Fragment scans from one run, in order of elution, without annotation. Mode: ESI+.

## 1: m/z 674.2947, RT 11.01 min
226.9568:100 200.9554:87 336.9304:63 560.5046:60 265.9650:35 672.6293:32 174.9436:27 158.9679:25 172.1253:25 129.9921:25 404.9120:25 266.0624:24 362.9231:24 516.5472:24 151.1258:24 197.9752:23 660.6389:23 216.9440:22 312.2929:22 298.9095:21 333.9188:21 199.0042:21 230.9280:21 645.5337:21 150.1293:20 249.1510:20 270.9672:20 317.2220:20

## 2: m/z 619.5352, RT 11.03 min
619.5341:100 287.1598:21 273.1041:18 336.9348:18 158.9670:17 335.0799:16 141.0507:15 539.9980:15 237.1450:14 254.2883:14 279.9680:14 368.8913:14 226.9537:14 259.9238:14 460.2296:14 271.1245:13 397.2316:13 560.5123:13 242.9323:13 496.5706:13 326.9007:12 379.1833:12 414.2806:12 617.4711:12 217.9418:11 347.2655:10 362.9258:10 403.2837:10

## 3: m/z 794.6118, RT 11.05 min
184.0748:100 794.6081:66 226.9591:43 619.5345:35 735.5490:33 606.5410:30 736.5476:26 431.9193:24 413.2604:23 459.3420:23 734.4479:23 185.0733:22 609.8956:22 146.9807:22 498.8972:22 768.6157:22 387.0286:21 401.9420:21 629.6140:21 208.0065:21 298.1117:21 619.3292:20 575.8805:20 150.1268:19 544.8603:19 254.8979:19 164.0063:19 621.5451:19

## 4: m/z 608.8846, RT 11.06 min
200.9536:100 226.9546:61 270.9770:23 265.9618:21 158.9639:20 336.9379:19 418.9928:18 129.9901:18 355.0900:18 566.4583:18 606.3815:17 404.9240:17 253.1344:17 362.9372:17 606.4600:16 221.0880:16 282.3038:16 268.0235:16 379.1717:16 193.0885:15 317.2078:15 352.8920:15 130.9972:15 418.8421:15 135.0031:14 201.9606:14 492.5651:14 521.6074:14

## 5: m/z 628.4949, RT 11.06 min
560.5097:100 270.9820:42 312.9439:34 311.9343:33 150.9790:31 217.9330:29 217.1053:28 226.9547:28 357.1857:28 356.9149:27 158.9635:26 625.6403:24 200.9574:23 476.8141:23 341.3753:22 308.9222:20 626.5615:20 310.1862:19 342.3578:19 294.9348:19 626.5167:19 218.9228:18 344.8738:18 493.3075:18 592.8678:18 626.3224:18 243.9480:17 491.2277:17

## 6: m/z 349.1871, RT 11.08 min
349.1880:100 347.1802:21 184.0702:17 273.1140:17 211.0949:17 347.2506:10

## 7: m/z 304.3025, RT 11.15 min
213.2424:100 91.0550:95 212.2418:93 288.1657:93 136.1168:89 150.1317:79 277.1512:75 252.0494:44

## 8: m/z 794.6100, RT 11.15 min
184.0747:100 794.6099:74 226.9561:67 590.5731:55 136.1082:48 735.5437:47 185.0802:37 736.5554:37 362.9296:33 146.9755:31 563.5489:31 611.5554:31 160.9697:30 243.9417:30 668.5010:30 727.7806:30 198.9958:29 299.0058:28 315.0033:28 440.8954:28 589.5534:28 352.8957:27 664.4553:27 474.8822:26 656.6346:26 265.9617:25 307.3117:24 404.9034:24

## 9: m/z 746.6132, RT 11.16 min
184.0753:100 336.9274:49 200.9529:31 226.9507:27 746.6132:25 705.4907:19 404.9220:16 684.5056:16 362.9334:15 185.0774:13 743.5845:11 158.9688:10 339.3155:10 744.8375:10 131.0883:10 606.8570:10 124.9936:9 285.2844:9 619.5432:9 709.3807:9 120.9668:9 123.0400:9 268.9431:9 339.0443:9 508.5362:9 164.0089:9 336.9677:9 270.9767:8

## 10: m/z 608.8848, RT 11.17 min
200.9536:100 265.9642:32 135.0073:31 268.9444:18 226.9552:17 336.9221:16 409.0876:16 158.9632:15 382.2666:13 254.9107:12 154.0513:11 270.9735:11 287.9495:11 369.2124:10 200.8784:10 311.3264:10 355.0787:10 373.0964:10 606.8815:10 242.9263:10 310.9333:9 336.9331:9 125.0193:9 273.9006:9 282.3239:9 477.0401:9 575.3887:9 108.0555:9

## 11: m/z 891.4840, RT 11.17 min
226.9527:100 643.7903:12 158.9686:12 618.4825:11 197.9724:11 362.9236:11 614.1495:11 689.2034:11 713.8030:11 769.6758:11 294.9383:11 692.8320:11 479.2116:10 822.6570:10 200.9490:10 701.8315:10 808.5728:10 219.0303:10 502.9640:10 620.5482:10 838.8676:10 412.8559:9 229.9552:9 404.9601:9 547.1902:9 339.2752:9 554.8518:9 634.8132:9

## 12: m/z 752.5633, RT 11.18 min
619.5322:100 226.9557:66 752.5602:52 620.5324:50 164.0087:41 750.5511:35 337.2741:31 441.2381:30 711.5341:27 339.2891:25 188.1427:25 130.0604:25 340.2925:25 298.9198:23 158.9636:23 97.0670:22 130.1626:22 135.0022:22 157.0846:22 120.9656:21 417.2592:21 667.2439:21 338.2751:20 383.2167:20 437.1049:20 474.9429:20 150.1279:20 161.1364:20

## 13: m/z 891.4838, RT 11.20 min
226.9535:100 158.9649:38 294.9420:30 782.5275:14 822.6170:13 840.7650:13 629.5618:12 581.4435:12 400.8415:12 446.2816:12 495.5732:12 556.8600:12 716.8104:12 229.0658:11 620.5432:11 622.8805:11 269.2336:11 305.9630:11 482.8388:11 505.2697:11 271.9804:11 343.3195:11 472.9152:11 824.5189:11 240.1118:10 129.9901:10 254.9456:10 465.2256:10

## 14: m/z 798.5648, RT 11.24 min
136.1136:100 137.1152:13 184.0717:10 121.0875:9 270.9857:4 120.0800:3 796.4949:3 735.5410:3 795.6174:3

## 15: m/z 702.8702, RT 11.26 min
226.9536:100 158.9653:21 362.9319:19 430.9203:16 339.2993:15 340.2909:13 184.0734:12 294.9435:10 364.2643:8 460.3278:7 432.7386:7 425.3392:7 490.8396:6 227.9545:6 279.1594:6 490.8749:5 185.0845:5 244.9717:5 338.2788:5 133.1012:5 460.2851:5 502.8703:5 287.0249:5 289.2952:5 298.0018:5 570.8767:4 686.4579:4 216.9194:4

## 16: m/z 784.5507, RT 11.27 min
122.0975:100 184.0744:56 123.0938:21 663.4642:13 607.3970:13 200.9583:12 608.4075:11 446.9027:10 265.9618:10 647.5883:9 242.9248:8 226.9523:8 243.9386:7 330.8890:7 353.2772:7 447.9063:7 342.8809:7 185.0706:7 125.1053:7 118.1252:7 266.9754:7 761.0206:7 100.1139:6 404.9135:6 430.9163:6 227.9586:6 493.1262:6 489.8921:6

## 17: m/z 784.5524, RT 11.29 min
122.0966:100 184.0740:99 123.0998:34 663.4631:31 226.9537:30 124.0894:19 124.9993:17 608.3975:14 378.9353:13 90.9809:13 607.4055:13 158.9618:12 685.4442:12 489.9141:11 404.9131:11 107.0792:11 125.1061:10 349.9409:10 135.0051:10 218.9154:10 649.5649:10 670.2031:10 343.3343:10 243.9438:10 472.9152:9 489.8436:9 146.9831:9 551.3251:9

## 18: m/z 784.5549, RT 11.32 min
184.0753:100 122.0964:29 404.9182:19 375.9349:18 624.8092:17 226.9516:15 782.5325:15 685.4363:14 511.9213:14 782.5971:14 123.0944:13 124.0878:12 723.5058:12 619.3638:12 242.9309:12 337.9531:12 243.9440:11 294.9375:11 174.9387:11 430.9225:11 469.9350:11 598.4766:11 270.9854:11 120.9671:10 150.1317:10 244.9873:10 605.5683:10 607.4114:10

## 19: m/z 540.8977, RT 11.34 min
200.9545:100 135.0044:90 197.9791:32 538.5909:26 226.9563:25 130.0967:23 256.2756:23 378.9005:22 282.2771:21 265.9682:21 129.9878:20 158.9646:20 270.9783:20 175.9585:20 500.2806:18 204.0330:18 200.8390:17 282.3339:17 248.9405:17 270.9999:17 362.9333:17 266.2864:16 492.5386:16 494.5282:16 520.5716:16 221.1147:15 264.2573:15 324.9390:15

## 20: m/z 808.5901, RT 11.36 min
150.1286:100 749.5068:21 743.5762:20 362.9388:16 146.9820:15 808.5861:15 184.0740:14 226.9525:14 265.9670:13 336.9317:12 570.8719:11 200.9524:10 337.2729:9 459.3676:9 470.9221:9 208.0041:8 683.5150:8 747.5009:8 172.0626:8 151.1331:8 596.2551:8 625.5123:8 333.9566:8 537.4897:8 404.9000:8 404.9560:8 806.5650:8 202.9882:8

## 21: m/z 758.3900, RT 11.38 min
226.9524:100 184.0768:53 758.3878:44 430.9067:39 158.9630:35 352.9034:31 754.5814:28 129.9864:27 230.9946:25 494.5699:25 125.1328:24 441.3886:24 366.9101:22 422.8964:22 111.1118:21 185.0760:21 336.9295:21 620.5172:21 688.3625:21 268.9888:21 605.5447:21 253.2895:20 577.5533:19 683.4922:19 755.4881:19 443.9345:19 294.9471:19 469.3686:18

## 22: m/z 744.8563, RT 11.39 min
184.0777:100 742.5791:70 472.9045:63 270.9799:49 336.9221:41 742.6266:40 158.9625:36 540.8934:34 362.9355:31 537.9095:29 197.9746:28 469.9337:28 265.9617:27 226.9535:26 640.8799:26 401.9427:25 703.4669:24 477.2835:23 407.9814:22 431.3198:22 538.5468:22 333.9491:21 406.9615:21 408.0337:20 571.4189:20 608.8905:20 692.8394:20 146.9831:20

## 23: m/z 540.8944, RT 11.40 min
200.9549:100 135.0033:62 197.9767:48 158.9706:46 284.2975:44 302.3187:41 139.1450:35 226.9488:34 242.9294:34 315.2259:33 345.1547:30 285.3012:29 136.0054:28 197.0829:27 230.9250:27 538.2513:26 129.9867:26 539.3646:26 174.9462:25 310.9333:25 490.5045:25 538.6109:25 269.0704:24 209.0785:23 257.2706:23 359.1782:23 256.2693:22 283.3012:22

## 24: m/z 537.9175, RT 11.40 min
200.9543:100 158.9651:46 129.9873:42 226.9489:34 265.9668:33 284.2989:31 522.5402:30 294.9383:24 106.9577:22 354.9437:19 227.9616:19 256.2668:19 109.1028:18 197.9767:18 368.2074:16 393.9265:16 480.8249:16 282.3139:16 335.0252:16 115.0950:15 163.1104:15 243.9448:15 298.9034:15 425.0601:14 130.9927:14 182.9621:14 536.0804:14 266.2799:13

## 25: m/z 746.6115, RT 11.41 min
184.0765:100 200.9528:36 336.9266:29 226.9512:21 164.0081:21 472.9110:20 135.0036:15 270.9851:14 337.9373:14 709.3853:12 404.9193:11 136.1168:10 205.0036:10 241.9409:10 366.9444:10 185.0789:9 158.9629:9 412.2738:9 706.5183:9 333.2063:8 469.9164:8 338.9578:8 361.2632:8 362.9312:8 541.2938:8 743.5772:8 268.9692:8 606.5433:8

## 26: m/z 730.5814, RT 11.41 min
339.2915:100 392.2947:50 337.2729:39 686.4421:39 687.4498:39 200.9490:30 284.2936:29 340.3006:23 591.5678:22 226.9552:20 158.9680:20 294.9485:20 364.2984:20 364.2702:19 390.2811:19 544.5212:19 247.2415:18 306.2903:18 527.4188:18 668.4801:18 685.4396:18 161.0202:18 263.2424:18 279.1594:18 340.2791:17 422.8718:17 216.9264:17 155.0087:16

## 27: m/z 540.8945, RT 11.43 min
200.9542:100 135.0030:61 158.9670:49 522.5311:35 271.0262:33 282.3148:33 163.0748:29 129.9923:28 378.9043:28 197.9780:26 227.9586:25 159.9663:25 270.9829:25 265.9617:24 150.1341:24 254.2861:23 523.5382:23 284.2951:23 494.5503:23 492.5563:22 310.9298:21 503.2943:20 539.2906:20 184.0108:20 243.1094:20 286.3341:20 538.3206:20 226.9490:19

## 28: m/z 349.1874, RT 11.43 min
349.1905:100 333.1516:26 158.9635:19 235.1266:18 166.9350:12

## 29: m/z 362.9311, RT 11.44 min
158.9642:100 228.9603:52 156.9998:37 305.2115:31 230.0529:30 300.8774:30 186.9951:28 160.9747:27 189.0856:25 252.1411:25 227.9556:24 90.9753:24 226.9552:23 344.1904:19 361.2481:13 288.1488:11 359.1556:6

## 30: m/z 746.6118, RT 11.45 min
336.9319:100 746.6131:82 226.9493:80 184.0725:77 472.9095:54 540.9037:36 709.3749:31 744.5827:29 404.9211:23 604.6185:21 228.9573:21 431.9152:21 743.6781:20 577.3524:20 667.3055:20 437.2298:19 610.8885:19 744.9432:19 294.9417:19 608.9081:19 271.9935:18 420.2526:18 406.9495:17 158.9635:17 265.9641:17 134.9999:17 298.9129:17 502.8970:16

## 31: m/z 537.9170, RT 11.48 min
200.9538:100 197.9750:57 129.9890:51 158.9628:46 90.9790:29 122.1102:24 205.0862:24 357.1895:21 492.5568:21 209.0872:21 200.9828:21 286.3072:21 493.5683:21 231.0611:20 282.3139:20 198.9593:19 230.9220:19 183.1667:19 504.3173:19 211.0920:18 283.3146:18 226.9531:18 233.1168:18 160.9671:17 222.9147:17 338.9124:17 525.3823:17 434.8900:16

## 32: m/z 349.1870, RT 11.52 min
349.1866:100 279.1294:32 306.2242:32 265.1445:30 333.1627:24 347.1765:23

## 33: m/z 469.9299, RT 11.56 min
129.9883:100 333.1809:22 106.9536:22 247.1288:21 312.8875:20 200.9583:19 181.0290:17 226.9681:15 278.1494:15 134.0143:15 197.9777:14 268.9659:11 265.9585:11 158.9646:10 316.1382:10 423.1584:10 297.3356:9 363.8629:8 262.9164:6

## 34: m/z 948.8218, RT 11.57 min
226.9528:100 404.9406:60 809.5901:57 469.9259:55 430.9100:46 90.9790:45 608.8790:41 537.9201:39 498.9009:36 362.9312:35 742.5963:34 474.9560:33 605.9160:31 673.8683:31 730.8064:30 746.8075:30 336.9250:28 642.6143:28 472.9123:27 677.8724:27 540.8945:27 305.0829:26 401.9379:26 418.2436:26 801.5481:26 308.9711:25 650.8539:25 816.5889:25

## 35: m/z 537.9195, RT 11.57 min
200.9539:100 129.9893:51 265.9628:42 506.3036:26 226.9516:25 265.9909:22 221.9737:22 335.1054:21 231.0399:21 371.0886:21 307.0152:19 158.9687:18 267.9616:17 335.1928:17 227.2050:16 281.3016:16 197.9755:16 236.0980:16 254.2880:16 498.2795:16 230.9371:15 282.3272:15 399.2492:14 251.2065:14 329.1391:14 536.3184:14 218.9272:13 199.1278:13

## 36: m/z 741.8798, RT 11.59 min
226.9531:100 336.9312:93 683.5079:87 404.9145:75 265.9652:74 200.9559:39 205.0520:30 270.9850:29 362.9325:28 499.2617:27 401.9392:26 146.9859:25 721.7637:25 281.0012:24 294.9587:24 608.8638:23 228.9558:23 132.9841:22 184.0749:22 538.5422:22 270.3222:22 601.5248:21 684.5135:21 739.7065:21 90.9771:20 242.9325:20 294.9280:20 378.2770:20

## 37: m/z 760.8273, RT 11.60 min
226.9552:100 184.0777:45 265.9600:43 362.9251:32 420.8974:27 352.9024:25 495.5909:22 134.9999:22 200.9490:22 291.9279:21 534.8629:20 158.9632:20 354.9790:20 297.9193:19 129.9878:18 404.9440:18 239.9730:18 294.9382:18 284.9114:18 493.1306:17 717.5886:17 270.9699:16 393.0934:16 423.9064:16 387.2948:15 483.8583:15 378.9315:15 419.9384:15

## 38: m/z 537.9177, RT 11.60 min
200.9532:100 158.9702:43 265.9572:39 286.0681:34 230.9371:34 536.3644:31 226.9540:26 389.1614:26 135.0069:25 129.9850:24 331.2293:24 255.1236:24 497.2316:23 497.2760:23 201.9574:22 249.0913:22 375.8771:22 150.1268:21 208.1788:21 376.9118:21 461.9775:21 303.0804:20 197.9777:20 448.8626:20 492.5607:20 268.9594:19 267.0697:18 491.3159:18

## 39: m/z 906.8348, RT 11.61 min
430.9186:100 498.9068:56 362.9272:41 566.8899:35 768.5911:33 294.9488:24 226.9534:23 634.8730:23 500.9144:18 769.5994:15 243.9417:15 772.5253:14 401.9579:13 588.8496:13 824.8046:13 462.9619:13 343.1868:12 568.8886:12 445.2563:12 432.9199:11 200.9546:11 557.8702:11 798.5421:11 770.8412:11 774.5518:11 605.2990:10 650.5189:10 835.7520:10

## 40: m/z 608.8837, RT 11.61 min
200.9539:100 226.9541:58 265.9617:46 129.9884:26 336.9301:26 197.9752:25 567.1689:19 135.0056:18 458.8985:16 339.1432:16 270.9876:15 283.3380:15 311.3581:15 444.9666:14 239.9669:14 362.9187:14 271.9935:14 475.0383:14 132.9910:14 158.9708:13 201.9550:12 299.9702:12 310.9298:12 606.3717:12 282.3211:12 298.9163:11 538.5999:11 538.8702:11

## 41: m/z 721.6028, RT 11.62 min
184.0753:100 721.5981:54 226.9547:39 242.9367:24 243.9404:22 681.4933:20 685.4207:20 184.0432:19 719.5091:19 378.9276:18 379.9200:16 498.9239:16 129.9878:15 607.2444:15 664.4673:14 673.8146:14 364.2578:14 339.1432:13 441.2130:13 200.9540:13 613.5529:13 135.0092:12 265.9612:12 315.1835:12 366.9177:12 527.3228:11 286.9642:11 230.9341:11

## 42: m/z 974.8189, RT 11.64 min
226.9523:100 498.9106:79 430.9193:73 362.9276:59 702.8718:51 634.8725:43 401.9539:29 158.9652:25 566.8878:25 200.9552:23 567.9203:22 769.6205:22 776.3323:21 768.5947:19 842.5491:19 867.8129:18 320.3026:18 648.6168:17 150.1244:17 832.8145:17 498.9619:16 700.5351:16 259.9174:16 657.8438:16 838.6830:16 840.5053:16 216.9264:15 294.9351:15

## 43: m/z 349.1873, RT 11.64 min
349.1878:100 347.1976:29 123.1018:25 208.1098:20 230.0699:20 347.1505:5

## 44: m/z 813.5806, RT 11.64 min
150.1285:100 226.9535:33 336.9298:19 404.9224:16 158.9635:14 474.9397:12 498.9037:12 151.1337:11 401.9393:11 270.9765:11 207.9992:10 810.6645:10 184.0732:9 472.9074:9 406.9449:9 809.5748:9 294.9451:8 702.3353:7 135.1088:7 150.1609:7 200.9524:7 153.1461:7 382.3717:7 811.5749:7 386.9503:6 708.8295:6 342.8772:6 266.9688:6

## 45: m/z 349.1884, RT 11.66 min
349.1849:100 275.1536:16 347.1936:16 150.1317:12 156.9525:12 176.0641:5

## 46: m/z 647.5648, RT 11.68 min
647.5631:100 341.2980:34 309.9900:26 242.9279:22 239.9652:21 330.8962:20 645.4022:20 135.0034:19 307.2594:18 305.0168:18 306.2625:18 624.8290:18 310.9330:17 645.5392:17 175.9585:17 90.9715:16 238.0531:16 445.4495:16 520.5684:16 264.2734:16 284.2903:16 137.0938:15 343.3085:15 352.9069:15 287.2711:14 376.9041:14 380.8788:14 372.1744:14

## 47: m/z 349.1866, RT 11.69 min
349.1836:100 211.1007:29 161.1010:27 150.1292:27 332.2334:23 320.1851:19 164.9354:18 174.1338:15

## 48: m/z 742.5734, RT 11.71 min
336.9284:100 184.0731:97 265.9643:58 362.9245:54 742.5763:53 683.5077:41 684.5136:39 226.9543:33 200.9554:30 135.0092:26 540.9048:24 228.8188:23 387.0520:23 294.9395:23 446.9125:23 158.9626:22 738.7961:22 277.0088:21 740.6094:21 129.9878:21 474.9645:21 469.9336:21 228.9603:19 406.9650:19 599.5057:19 298.0155:18 504.8895:18 702.3706:18

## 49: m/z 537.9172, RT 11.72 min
200.9548:100 129.9881:92 197.9809:61 265.9696:58 334.9852:42 151.0793:38 302.3083:38 401.2121:37 160.9646:36 254.2889:36 215.9836:34 230.9267:34 299.3018:33 158.9649:32 226.9497:31 332.1790:30 313.1094:29 268.9464:28 282.3206:28 536.3276:28 301.1467:27 335.0362:27 198.9593:27 323.1512:26 418.2639:26 496.3134:26 241.0481:25 276.9359:25

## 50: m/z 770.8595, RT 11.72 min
362.9308:100 226.9549:85 430.9184:49 184.0747:29 768.5997:28 294.9402:23 498.9060:19 709.5176:16 710.5192:14 194.9986:13 363.9302:12 158.9635:12 628.5344:10 146.9837:10 366.9232:9 770.8528:9 586.5945:9 226.9951:8 135.0069:8 167.9807:8 185.0841:8 399.1617:8 502.8702:7 200.9534:7 464.3032:7 559.3801:7 540.9928:7 563.5489:7

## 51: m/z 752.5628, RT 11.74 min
619.5299:100 709.3895:45 710.4058:45 226.9506:44 363.2908:42 613.5645:42 620.5268:33 709.5402:31 518.3445:31 707.4897:27 135.1202:26 479.1942:26 337.2852:26 165.0836:26 339.3595:25 647.5680:24 164.0088:23 750.5389:23 129.9923:23 482.8432:23 530.7973:23 227.9586:23 178.1671:22 265.9780:22 446.9545:22 497.2494:22 615.4918:22 708.5117:22

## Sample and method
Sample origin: Homo sapiens
Acquired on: maXis
Preparation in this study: Sputum extracted sequentially with ethyl acetate then methanol, dried and redissolved in methanol. Bruker maXis qTOF, water/acetonitrile gradient with 0.1% formic acid, 840 s run, positive ion data-dependent MS/MS.
Sample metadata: material: sputum; clinical group: cystic fibrosis; method: Bruker maXis qTOF, positive mode, LC-MS/MS; extract: ethyl acetate then methanol
Dataset: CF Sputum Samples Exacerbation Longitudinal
